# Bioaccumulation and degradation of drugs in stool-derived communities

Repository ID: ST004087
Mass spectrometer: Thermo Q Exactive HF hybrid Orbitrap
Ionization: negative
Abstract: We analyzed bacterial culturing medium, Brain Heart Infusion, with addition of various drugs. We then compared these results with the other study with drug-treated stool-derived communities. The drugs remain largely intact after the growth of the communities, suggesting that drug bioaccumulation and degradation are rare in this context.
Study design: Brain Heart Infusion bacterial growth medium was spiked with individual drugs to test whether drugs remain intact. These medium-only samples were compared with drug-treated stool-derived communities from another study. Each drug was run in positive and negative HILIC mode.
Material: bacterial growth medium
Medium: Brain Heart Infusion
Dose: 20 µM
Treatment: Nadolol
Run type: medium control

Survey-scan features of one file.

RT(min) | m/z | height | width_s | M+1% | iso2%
0.80 | 212.056 | 1.7e5 | 6 | - | -
0.80 | 285.146 | 1.7e5 | 7 | - | -
0.80 | 240.088 | 1.7e5 | 6 | - | -
0.80 | 427.224 | 1.6e5 | 3 | - | -
0.80 | 315.156 | 1.6e5 | 7 | - | -
0.80 | 371.124 | 1.3e5 | 3 | - | -
0.81 | 196.061 | 1.5e6 | 5 | 10 | -
0.81 | 329.013 | 7.2e5 | 5 | - | -
0.81 | 324.010 | 4.6e5 | 4 | - | -
0.81 | 509.209 | 3.6e5 | 3 | 38 | -
0.81 | 366.166 | 3.5e5 | 4 | - | -
0.81 | 184.080 | 3.3e5 | 5 | - | -
0.81 | 467.097 | 3.3e5 | 2 | - | -
0.81 | 257.078 | 3.1e5 | 5 | - | -
0.81 | 233.012 | 3.0e5 | 5 | - | -
0.81 | 184.078 | 2.8e5 | 5 | - | -
0.81 | 266.115 | 2.6e5 | 5 | - | -
0.81 | 420.182 | 2.4e5 | 4 | - | -
0.81 | 157.050 | 2.4e5 | 3 | - | -
0.81 | 183.780 | 2.2e5 | 3 | - | -
0.81 | 229.083 | 2.2e5 | 5 | - | -
0.81 | 415.167 | 2.1e5 | 3 | - | -
0.81 | 228.087 | 1.9e5 | 10 | - | -
0.81 | 134.060 | 1.8e5 | 5 | - | -
0.81 | 311.125 | 1.6e5 | 8 | - | -
0.81 | 187.061 | 1.6e5 | 7 | - | -
0.81 | 453.272 | 1.6e5 | 10 | - | -
0.81 | 125.024 | 1.4e5 | 3 | - | -
0.82 | 480.172 | 1.1e6 | 3 | 20 | -
0.82 | 301.140 | 9.4e5 | 5 | 15 | -
0.82 | 374.144 | 9.2e5 | 4 | - | -
0.82 | 112.016 | 6.4e5 | 4 | - | -
0.82 | 219.059 | 6.3e5 | 4 | - | -
0.82 | 295.109 | 6.2e5 | 3 | - | -
0.82 | 328.157 | 4.4e5 | 4 | - | -
0.82 | 410.209 | 3.4e5 | 4 | - | -
0.82 | 256.950 | 3.4e5 | 4 | - | -
0.82 | 325.140 | 3.0e5 | 14 | - | -
0.82 | 221.056 | 3.0e5 | 3 | - | -
0.82 | 394.198 | 2.7e5 | 3 | - | -
0.82 | 102.019 | 2.6e5 | 6 | - | -
0.82 | 372.182 | 2.5e5 | 3 | - | -
0.82 | 157.014 | 2.5e5 | 5 | - | -
0.82 | 491.251 | 2.3e5 | 6 | - | -
0.82 | 413.209 | 2.0e5 | 3 | - | -
0.82 | 172.991 | 1.8e5 | 4 | - | -
0.82 | 260.077 | 1.7e5 | 7 | - | -
0.82 | 241.041 | 1.6e5 | 5 | - | -
0.82 | 154.014 | 1.5e5 | 7 | - | -
0.82 | 457.068 | 1.3e5 | 4 | - | -
0.82 | 94.029 | 1.3e5 | 5 | - | -
0.83 | 151.006 | 8.8e5 | 5 | - | -
0.83 | 331.156 | 8.0e5 | 3 | - | -
0.83 | 283.130 | 7.5e5 | 12 | 16 | -
0.83 | 243.135 | 7.1e5 | 6 | 15 | -
0.83 | 425.209 | 5.0e5 | 5 | - | -
0.83 | 227.089 | 3.5e5 | 4 | - | -
0.83 | 148.043 | 3.3e5 | 34 | - | -
0.83 | 303.099 | 3.0e5 | 8 | - | -
0.83 | 269.151 | 2.3e5 | 9 | - | -
0.83 | 179.038 | 2.2e5 | 5 | - | -
0.83 | 212.093 | 2.1e5 | 2 | - | -
0.83 | 538.294 | 1.9e5 | 2 | - | -
0.83 | 282.019 | 1.8e5 | 3 | - | -
0.83 | 315.922 | 1.8e5 | 5 | - | -
0.83 | 281.115 | 1.8e5 | 7 | - | -
0.83 | 218.997 | 1.6e5 | 6 | - | -
0.83 | 72.775 | 1.6e5 | 4 | - | -
0.83 | 154.087 | 1.5e5 | 5 | - | -
0.83 | 179.034 | 1.5e5 | 8 | - | -
0.83 | 279.112 | 1.5e5 | 2 | - | -
0.83 | 281.025 | 1.4e5 | 13 | - | -
0.83 | 363.028 | 1.4e5 | 10 | - | -
0.83 | 271.021 | 1.3e5 | 28 | - | -
0.83 | 229.119 | 1.3e6 | 9 | - | -
0.83 | 389.052 | 5.4e5 | 8 | - | -
0.83 | 194.045 | 4.9e5 | 4 | - | -
0.83 | 424.225 | 4.0e5 | 2 | - | -
0.83 | 182.028 | 3.8e5 | 9 | - | -
0.83 | 246.991 | 2.9e5 | 2 | - | -
0.83 | 271.166 | 2.8e5 | 4 | - | -
0.83 | 171.029 | 2.7e5 | 4 | - | -
0.83 | 456.194 | 2.5e5 | 2 | - | -
0.83 | 247.109 | 2.1e5 | 5 | - | -
0.83 | 217.091 | 1.9e5 | 6 | - | -
0.83 | 446.291 | 1.6e5 | 4 | - | -
0.83 | 305.151 | 1.5e5 | 5 | - | -
0.83 | 173.002 | 1.4e5 | 11 | - | -
0.84 | 342.203 | 8.9e5 | 7 | 20 | -
0.84 | 425.173 | 8.0e5 | 3 | - | -
0.84 | 182.045 | 5.7e5 | 8 | - | -
0.84 | 173.062 | 4.0e5 | 5 | - | -
0.84 | 334.056 | 2.1e5 | 5 | - | -
0.84 | 215.053 | 1.8e5 | 2 | - | -
0.84 | 467.081 | 1.7e5 | 3 | - | -
0.84 | 72.774 | 1.6e5 | 3 | - | -
0.84 | 265.096 | 1.5e5 | 5 | - | -
0.84 | 162.982 | 1.4e5 | 6 | - | -
0.84 | 272.114 | 1.4e5 | 5 | - | -
0.84 | 128.959 | 1.3e5 | 5 | - | -
0.84 | 447.192 | 1.3e5 | 3 | - | -
0.85 | 231.077 | 8.1e5 | 6 | 21 | -
0.85 | 332.059 | 6.4e5 | 6 | - | -
0.85 | 254.067 | 5.5e5 | 4 | - | -
0.85 | 200.056 | 4.3e5 | 3 | - | -
0.85 | 257.067 | 4.2e5 | 9 | - | -
0.85 | 186.077 | 3.9e5 | 8 | - | -
0.85 | 326.123 | 2.5e5 | 6 | - | -
0.85 | 149.024 | 2.3e5 | 6 | - | -
0.85 | 432.145 | 2.1e5 | 5 | - | -
0.85 | 112.964 | 2.0e5 | 2 | - | -
0.85 | 262.096 | 3.3e5 | 6 | - | -
0.85 | 304.079 | 3.1e5 | 6 | - | -
0.85 | 288.109 | 3.0e5 | 8 | - | -
0.85 | 215.067 | 2.7e5 | 3 | - | -
0.85 | 168.066 | 2.3e5 | 7 | - | -
0.85 | 290.107 | 2.3e5 | 7 | - | -
0.85 | 217.065 | 2.0e5 | 5 | - | -
0.85 | 297.109 | 1.8e5 | 8 | - | -
0.85 | 397.119 | 1.6e5 | 3 | - | -
0.85 | 361.096 | 1.5e5 | 6 | - | -
0.85 | 321.110 | 1.5e5 | 5 | - | -
0.85 | 304.047 | 1.3e5 | 3 | - | -
0.86 | 237.088 | 2.7e5 | 3 | - | -
0.86 | 601.159 | 2.1e5 | 4 | - | -
0.86 | 188.073 | 1.8e5 | 2 | - | -
0.86 | 239.997 | 1.6e5 | 7 | - | -
0.86 | 234.061 | 1.3e5 | 3 | - | -
0.87 | 325.119 | 1.1e6 | 7 | - | -
0.87 | 134.046 | 8.1e5 | 7 | - | -
0.87 | 135.010 | 2.2e5 | 7 | - | -
0.87 | 199.072 | 2.1e5 | 5 | - | -
0.87 | 359.078 | 1.6e5 | 5 | - | -
0.87 | 538.209 | 6.4e5 | 3 | 28 | -
0.87 | 243.081 | 3.0e5 | 3 | - | -
0.87 | 75.008 | 2.3e5 | 9 | - | -
0.87 | 567.247 | 2.0e5 | 3 | - | -
0.87 | 432.181 | 1.9e5 | 3 | - | -
0.87 | 386.193 | 1.6e5 | 5 | - | -
0.88 | 115.039 | 1.4e6 | 9 | - | -
0.88 | 129.018 | 3.9e5 | 5 | - | -
0.88 | 253.083 | 3.8e5 | 5 | - | -
0.88 | 173.925 | 1.6e5 | 6 | - | -
0.88 | 242.093 | 1.5e5 | 3 | - | -
0.88 | 140.985 | 1.3e5 | 11 | - | -
0.88 | 105.016 | 1.3e5 | 3 | - | -
0.89 | 468.247 | 1.2e6 | 5 | 32 | -
0.89 | 272.104 | 1.1e6 | 6 | - | -
0.89 | 169.061 | 1.0e6 | 5 | - | -
0.89 | 318.110 | 8.6e5 | 6 | 20 | -
0.89 | 272.125 | 7.5e5 | 5 | - | -
0.89 | 114.019 | 7.1e5 | 6 | - | -
0.89 | 355.076 | 3.4e5 | 4 | - | -
0.89 | 296.082 | 3.3e5 | 6 | - | -
0.89 | 80.964 | 2.9e5 | 6 | - | -
0.89 | 143.045 | 2.4e5 | 7 | - | -
0.89 | 286.141 | 1.1e6 | 4 | 15 | -
0.89 | 341.044 | 8.5e5 | 4 | - | -
0.89 | 483.211 | 7.7e5 | 4 | - | -
0.89 | 194.996 | 6.8e5 | 7 | - | -
0.89 | 279.057 | 2.7e5 | 6 | - | -
0.89 | 325.045 | 2.2e5 | 5 | - | -
0.89 | 257.005 | 1.6e5 | 4 | - | -
0.89 | 230.122 | 1.5e5 | 9 | - | -
0.89 | 303.131 | 1.5e5 | 4 | - | -
0.90 | 219.077 | 8.5e5 | 5 | - | -
0.90 | 143.034 | 7.6e5 | 5 | - | -
0.90 | 514.231 | 5.4e5 | 4 | - | -
0.90 | 79.956 | 2.9e5 | 4 | - | -
0.90 | 386.157 | 2.8e5 | 6 | - | -
0.90 | 779.293 | 1.3e5 | 2 | - | -
0.91 | 260.104 | 1.4e6 | 6 | 15 | -
0.91 | 309.109 | 1.3e6 | 6 | 18 | -
0.91 | 277.060 | 8.0e5 | 7 | - | -
0.91 | 169.098 | 3.2e5 | 4 | - | -
0.91 | 99.044 | 2.5e5 | 5 | - | -
0.91 | 478.220 | 1.7e5 | 4 | - | -
0.91 | 168.030 | 1.5e5 | 7 | - | -
0.92 | 275.104 | 1.2e6 | 5 | - | -
0.92 | 505.230 | 1.0e6 | 5 | 28 | -
0.92 | 482.262 | 9.1e5 | 5 | - | -
0.92 | 263.104 | 7.1e5 | 6 | 24 | -
0.92 | 60.279 | 6.0e5 | 5 | - | -
0.92 | 60.280 | 5.8e5 | 5 | - | -
0.92 | 197.129 | 5.5e5 | 5 | - | -
0.92 | 159.029 | 5.1e5 | 9 | - | -
0.92 | 242.116 | 5.0e5 | 5 | - | -
0.92 | 114.055 | 4.2e5 | 12 | - | -
0.92 | 181.098 | 4.0e5 | 5 | - | -
0.92 | 248.077 | 3.7e5 | 5 | - | -
0.92 | 477.246 | 3.5e5 | 3 | - | -
0.92 | 301.083 | 3.3e5 | 5 | - | -
0.92 | 502.231 | 3.2e5 | 5 | - | -
0.92 | 204.087 | 3.2e5 | 3 | - | -
0.92 | 269.114 | 3.1e5 | 10 | - | -
0.92 | 517.231 | 2.9e5 | 3 | - | -
0.92 | 273.108 | 2.1e5 | 7 | - | -
0.92 | 537.166 | 2.0e5 | 4 | - | -
0.92 | 181.061 | 2.0e5 | 4 | - | -
0.92 | 169.014 | 1.9e5 | 3 | - | -
0.92 | 484.213 | 1.8e5 | 4 | - | -
0.92 | 181.995 | 1.8e5 | 4 | - | -
0.92 | 444.199 | 1.8e5 | 3 | - | -
0.92 | 426.244 | 1.6e5 | 7 | - | -
0.92 | 173.962 | 1.6e5 | 2 | - | -
0.92 | 461.204 | 1.4e5 | 3 | - | -
0.92 | 170.045 | 1.4e5 | 4 | - | -
0.92 | 186.040 | 1.4e6 | 5 | - | -
0.92 | 173.045 | 1.3e6 | 10 | - | -
0.92 | 158.045 | 1.2e6 | 6 | - | -
0.92 | 331.115 | 1.0e6 | 2 | - | -
0.92 | 190.076 | 1.0e6 | 3 | - | -
0.92 | 271.096 | 7.9e5 | 4 | - | -
0.92 | 274.120 | 4.3e5 | 10 | - | -
0.92 | 79.956 | 4.2e5 | 3 | - | -
0.92 | 211.008 | 4.2e5 | 11 | - | -
0.92 | 127.039 | 3.8e5 | 5 | - | -
0.92 | 112.963 | 3.3e5 | 4 | - | -
0.92 | 138.019 | 2.3e5 | 8 | - | -
0.92 | 355.207 | 2.3e5 | 7 | - | -
0.92 | 141.018 | 2.3e5 | 3 | - | -
0.92 | 340.188 | 2.1e5 | 10 | - | -
0.92 | 298.177 | 2.0e5 | 7 | - | -
0.92 | 271.039 | 2.0e5 | 5 | - | -
0.92 | 238.049 | 1.7e5 | 2 | - | -
0.92 | 515.234 | 1.7e5 | 3 | - | -
0.92 | 124.027 | 1.6e5 | 2 | - | -
0.93 | 202.072 | 1.0e6 | 6 | - | -
0.93 | 287.125 | 6.6e5 | 12 | - | -
0.93 | 144.991 | 6.5e5 | 30 | - | -
0.93 | 245.984 | 6.3e5 | 4 | - | -
0.93 | 247.099 | 6.1e5 | 3 | - | -
0.93 | 80.964 | 5.5e5 | 3 | - | -
0.93 | 277.096 | 5.2e5 | 5 | - | -
0.93 | 385.070 | 4.9e5 | 3 | - | -
0.93 | 152.986 | 4.5e5 | 7 | - | -
0.93 | 142.050 | 3.4e5 | 14 | - | -
0.93 | 171.946 | 3.3e5 | 4 | - | -
0.93 | 223.020 | 3.3e5 | 5 | - | -
0.93 | 276.055 | 2.9e5 | 14 | - | -
0.93 | 273.092 | 2.8e5 | 3 | - | -
0.93 | 226.018 | 2.6e5 | 10 | - | -
0.93 | 264.037 | 2.6e5 | 3 | - | -
0.93 | 223.109 | 2.0e5 | 5 | - | -
0.93 | 192.023 | 1.7e5 | 3 | - | -
0.93 | 175.024 | 1.6e5 | 3 | - | -
0.94 | 282.128 | 6.1e5 | 7 | - | -
0.94 | 140.035 | 6.1e5 | 5 | - | -
0.94 | 128.071 | 5.0e5 | 6 | - | -
0.94 | 157.011 | 4.4e5 | 4 | - | -
0.94 | 276.112 | 3.7e5 | 12 | - | -
0.94 | 350.137 | 3.7e5 | 7 | - | -
0.94 | 229.952 | 3.5e5 | 3 | - | -
0.94 | 181.017 | 3.2e5 | 3 | - | -
0.94 | 299.080 | 3.1e5 | 6 | - | -
0.94 | 226.995 | 2.9e5 | 10 | - | -
0.94 | 362.136 | 2.8e5 | 3 | - | -
0.94 | 354.138 | 2.7e5 | 3 | - | -
0.94 | 172.007 | 2.4e5 | 5 | - | -
0.94 | 160.061 | 6.5e5 | 4 | - | -
0.94 | 316.151 | 4.7e5 | 3 | - | -
0.94 | 278.981 | 4.1e5 | 2 | - | -
0.94 | 114.024 | 3.7e5 | 5 | - | -
0.94 | 217.012 | 3.4e5 | 2 | - | -
0.94 | 256.077 | 3.3e5 | 5 | - | -
0.94 | 206.012 | 2.4e5 | 5 | - | -
0.94 | 201.088 | 2.1e5 | 2 | - | -
0.94 | 155.034 | 1.8e5 | 2 | - | -
0.95 | 232.975 | 1.3e6 | 3 | - | -
0.95 | 181.050 | 1.3e6 | 4 | - | -
0.95 | 254.080 | 1.1e6 | 4 | - | -
0.95 | 281.099 | 1.1e6 | 5 | - | -
0.95 | 460.230 | 9.7e5 | 3 | - | -
0.95 | 94.994 | 7.8e5 | 5 | - | -
0.95 | 156.030 | 7.5e5 | 3 | - | -
0.95 | 363.141 | 6.8e5 | 3 | - | -
0.95 | 210.016 | 5.6e5 | 17 | - | -
0.95 | 99.925 | 4.7e5 | 6 | - | -
0.95 | 89.260 | 4.0e5 | 2 | - | -
0.95 | 144.959 | 3.8e5 | 3 | - | -
0.95 | 231.967 | 3.2e5 | 3 | - | -
0.95 | 112.963 | 3.1e5 | 10 | - | -
0.95 | 122.975 | 2.8e5 | 6 | - | -
0.95 | 161.026 | 2.6e5 | 3 | - | -
0.96 | 353.135 | 1.4e6 | 3 | - | -
0.96 | 354.204 | 1.3e6 | 15 | - | -
0.96 | 330.167 | 1.3e6 | 4 | - | -
0.96 | 201.038 | 1.2e6 | 3 | - | -
0.96 | 366.177 | 1.2e6 | 3 | - | -
0.96 | 187.072 | 4.2e5 | 5 | - | -
0.96 | 198.022 | 3.7e5 | 5 | - | -
0.96 | 315.027 | 2.1e5 | 3 | - | -
0.96 | 155.951 | 2.0e5 | 2 | - | -
0.96 | 444.235 | 2.0e5 | 3 | - | -
0.96 | 87.008 | 1.0e6 | 5 | - | -
0.96 | 308.135 | 6.6e5 | 3 | - | -
0.96 | 323.007 | 4.7e5 | 2 | - | -
0.96 | 71.013 | 3.9e5 | 6 | - | -
0.96 | 408.168 | 3.8e5 | 2 | - | -
0.96 | 415.220 | 3.6e5 | 5 | - | -
0.96 | 318.137 | 3.4e5 | 3 | - | -
0.96 | 146.082 | 2.4e5 | 4 | - | -
0.96 | 183.077 | 2.3e5 | 5 | - | -
0.97 | 179.056 | 1.4e6 | 4 | - | -
0.97 | 263.125 | 8.4e5 | 3 | - | -
0.97 | 332.097 | 6.8e5 | 4 | - | -
0.97 | 89.260 | 6.1e5 | 3 | - | -
0.97 | 305.023 | 2.8e5 | 7 | - | -
0.97 | 318.029 | 2.6e5 | 3 | - | -
0.97 | 170.082 | 2.2e5 | 6 | - | -
0.98 | 186.045 | 1.2e6 | 5 | - | -
0.98 | 316.121 | 1.1e6 | 4 | - | -
0.98 | 290.034 | 6.7e5 | 5 | - | -
0.98 | 88.788 | 5.6e5 | 4 | - | -
0.98 | 229.033 | 5.6e5 | 2 | - | -
0.98 | 232.028 | 4.2e5 | 4 | - | -
0.98 | 244.968 | 4.1e5 | 5 | - | -
0.98 | 220.107 | 3.7e5 | 3 | - | -
0.98 | 113.007 | 3.6e5 | 5 | - | -
0.98 | 395.149 | 3.5e5 | 2 | - | -
0.98 | 260.970 | 1.1e6 | 3 | - | -
0.98 | 165.022 | 5.9e5 | 15 | - | -
0.98 | 302.065 | 5.4e5 | 4 | - | -
0.98 | 245.085 | 4.9e5 | 9 | - | -
0.98 | 321.167 | 4.5e5 | 2 | - | -
0.98 | 241.010 | 4.1e5 | 15 | - | -
0.98 | 358.112 | 2.8e5 | 2 | - | -
0.99 | 98.024 | 9.5e5 | 4 | - | -
0.99 | 392.204 | 7.8e5 | 5 | - | -
0.99 | 265.093 | 4.2e5 | 3 | - | -
0.99 | 410.249 | 3.0e5 | 6 | - | -
0.99 | 226.108 | 2.6e5 | 6 | - | -
1.00 | 257.947 | 6.2e5 | 5 | - | -
1.00 | 390.180 | 5.5e5 | 6 | - | -
1.00 | 135.026 | 4.8e5 | 5 | - | -
1.00 | 231.012 | 8.2e5 | 7 | - | -
1.00 | 472.230 | 6.8e5 | 5 | - | -
1.00 | 220.065 | 6.8e5 | 5 | - | -
1.01 | 116.664 | 1.2e6 | 3 | - | -
1.01 | 446.214 | 5.3e5 | 3 | - | -
1.01 | 209.069 | 5.0e5 | 4 | - | -
1.01 | 341.087 | 4.4e5 | 7 | - | -
1.01 | 502.288 | 4.3e5 | 4 | - | -
1.01 | 260.023 | 4.0e5 | 5 | - | -
1.01 | 295.111 | 3.5e5 | 3 | - | -
1.01 | 269.034 | 3.2e5 | 11 | - | -
1.01 | 345.039 | 3.0e5 | 3 | - | -
1.01 | 259.001 | 2.7e5 | 7 | - | -
1.01 | 223.020 | 2.6e5 | 10 | - | -
1.02 | 345.094 | 5.1e5 | 4 | - | -
1.02 | 118.020 | 4.5e5 | 3 | - | -
1.02 | 313.102 | 3.6e5 | 2 | - | -
1.03 | 347.193 | 6.9e5 | 4 | - | -
1.03 | 176.997 | 4.0e5 | 19 | - | -
1.03 | 287.957 | 2.8e5 | 5 | - | -
1.03 | 323.014 | 2.7e5 | 4 | - | -
1.03 | 235.046 | 7.7e5 | 3 | - | -
1.03 | 182.118 | 3.0e5 | 10 | - | -
1.03 | 92.995 | 3.0e5 | 13 | - | -
1.04 | 343.151 | 1.3e6 | 8 | - | -
1.04 | 409.246 | 1.2e6 | 16 | 21 | -
1.04 | 128.931 | 6.9e5 | 8 | - | -
1.04 | 271.963 | 5.1e5 | 5 | - | -
1.04 | 273.002 | 4.9e5 | 5 | - | -
1.04 | 179.997 | 4.3e5 | 5 | - | -
1.04 | 273.017 | 3.1e5 | 7 | - | -
1.05 | 425.241 | 1.1e6 | 11 | - | -
1.05 | 104.034 | 2.9e5 | 5 | - | -
1.05 | 204.981 | 2.4e5 | 3 | - | -
1.05 | 122.975 | 2.4e5 | 8 | - | -
1.05 | 215.103 | 5.2e5 | 9 | - | -
1.05 | 501.200 | 4.7e5 | 4 | - | -
1.05 | 433.176 | 2.3e5 | 4 | - | -
1.06 | 154.980 | 4.4e5 | 6 | - | -
1.06 | 227.067 | 3.4e5 | 4 | - | -
1.06 | 130.992 | 2.2e5 | 5 | - | -
1.06 | 233.084 | 2.1e5 | 4 | - | -
1.07 | 399.189 | 1.2e6 | 3 | - | -
1.07 | 152.035 | 6.1e5 | 7 | - | -
1.07 | 273.073 | 4.8e5 | 7 | - | -
1.07 | 397.033 | 3.4e5 | 5 | - | -
1.07 | 243.135 | 2.9e5 | 38 | - | -
1.07 | 320.099 | 2.9e5 | 6 | - | -
1.07 | 194.988 | 2.0e5 | 2 | - | -
1.07 | 453.163 | 1.6e5 | 2 | - | -
1.07 | 226.072 | 1.2e6 | 7 | - | -
1.07 | 315.120 | 3.0e5 | 3 | - | -
1.07 | 291.008 | 2.2e5 | 6 | - | -
1.07 | 535.187 | 1.8e5 | 3 | - | -
1.07 | 355.020 | 1.8e5 | 4 | - | -
1.07 | 255.026 | 1.8e5 | 6 | - | -
1.07 | 236.999 | 1.8e5 | 4 | - | -
1.07 | 161.081 | 1.8e5 | 6 | - | -
1.07 | 138.019 | 1.4e5 | 29 | - | -
1.08 | 226.085 | 4.6e5 | 5 | - | -
1.08 | 365.097 | 4.1e5 | 4 | - | -
1.08 | 566.284 | 2.4e5 | 4 | - | -
1.08 | 325.184 | 1.3e5 | 6 | - | -
1.09 | 470.172 | 5.3e5 | 3 | - | -
1.09 | 165.066 | 4.0e5 | 5 | - | -
